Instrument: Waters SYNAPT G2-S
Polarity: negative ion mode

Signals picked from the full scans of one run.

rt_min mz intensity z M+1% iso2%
13.47 747.565 1.5e3 - - -
13.49 568.264 1.1e4 1 32 10
13.49 844.685 4.9e3 1 73 18
13.49 831.668 3.7e3 1 39 -
13.49 816.655 3.6e3 1 51 -
13.49 592.265 3.4e3 1 38 -
13.49 775.596 3.2e3 1 38 -
13.49 859.688 2.6e3 1 49 20
13.49 876.675 1.9e3 1 48 -
13.49 566.249 1.6e3 - - -
13.51 636.253 2.3e3 1 39 -
13.54 296.616 2.7e3 - - -
13.54 704.238 1.6e3 1 34 -
13.62 274.885 2.1e3 1 20 -
13.62 206.898 1.6e3 1 18 -
13.64 342.872 1.4e3 1 28 -
13.71 452.922 3.0e4 1 7 3
13.71 520.909 2.5e4 1 8 4
13.71 588.896 2.2e4 1 10 4
13.71 656.883 1.2e4 1 10 5
13.71 724.870 8.2e3 1 13 -
13.71 792.858 7.9e3 1 14 -
13.71 860.844 6.2e3 - - -
13.71 928.831 5.2e3 - - -
13.71 996.818 3.8e3 - - -
13.71 1064.803 2.7e3 - - -
13.71 1004.804 2.2e3 - - -
13.71 894.839 2.1e3 - - -
13.71 1132.790 1.9e3 - - -
13.71 582.879 1.9e3 - - -
13.71 962.824 1.7e3 - - -
13.71 826.850 1.6e3 - - -
13.73 248.960 4.8e4 1 5 2
13.73 316.947 4.4e4 1 5 2
13.73 112.986 3.8e4 1 3 -
13.73 384.935 3.1e4 1 6 2
13.73 180.973 1.6e4 1 4 -
13.73 604.870 5.1e3 1 12 10
13.73 536.883 4.3e3 - - -
13.73 672.858 4.2e3 1 11 11
13.73 808.831 3.6e3 1 11 -
13.73 740.844 3.6e3 1 10 10
13.73 876.818 3.5e3 1 17 -
13.73 944.805 2.9e3 - - -
13.73 936.817 2.5e3 - - -
13.73 1012.794 2.3e3 1 29 -
13.73 970.813 2.3e3 - - -
13.73 902.824 2.1e3 1 20 29
13.73 868.831 2.1e3 - - -
13.73 978.797 1.9e3 - - -
13.73 1080.780 1.8e3 - - -
13.73 834.839 1.5e3 - - -
13.73 1148.767 1.4e3 - - -
13.75 468.895 3.2e3 1 8 -
13.75 446.905 2.2e3 - - -
13.75 400.909 1.8e3 - - -
13.75 332.921 1.6e3 - - -
13.77 378.918 3.7e3 1 7 -
13.79 242.943 4.8e3 1 5 -
13.79 310.930 3.1e3 1 7 -
13.79 514.892 1.9e3 - - -
13.99 328.903 1.6e3 - - -
14.02 340.859 3.9e3 - - -
14.02 344.836 3.2e3 - - -
14.02 342.854 3.0e3 - - -
14.02 192.929 2.9e3 - - -
14.02 232.891 2.5e3 - - -
14.02 326.863 2.1e3 - - -
14.02 250.864 1.9e3 - - -
14.02 252.861 1.8e3 - - -
14.02 470.815 1.6e3 - - -
14.02 189.931 1.5e3 - - -
14.04 322.886 6.7e3 - - -
14.04 324.882 3.4e3 - - -
14.04 288.936 2.8e3 1 17 20
14.04 346.831 2.3e3 - - -
14.04 319.889 2.1e3 - - -
14.04 390.873 1.9e3 - - -
14.04 276.881 1.9e3 - - -
14.04 538.803 1.9e3 - - -
14.04 158.979 1.9e3 - - -
14.04 312.863 1.8e3 - - -
14.04 540.800 1.7e3 - - -
14.04 458.861 1.6e3 - - -
14.04 278.897 1.5e3 - - -
14.06 190.929 1.4e3 - - -
14.07 174.956 2.7e4 1 3 1
14.07 304.913 1.6e4 1 6 -
14.07 130.966 7.3e3 - - -
14.07 146.961 3.2e3 - - -
14.07 320.886 2.2e3 - - -
14.07 434.871 2.0e3 - - -
14.07 372.901 1.6e3 - - -
14.09 440.888 2.4e3 1 10 -
14.09 444.865 1.6e3 - - -
14.14 310.930 2.4e3 - - -
14.15 378.918 2.4e3 - - -
14.24 248.960 3.6e3 - - -
14.30 316.947 2.4e3 - - -
14.55 294.830 1.4e3 - - -
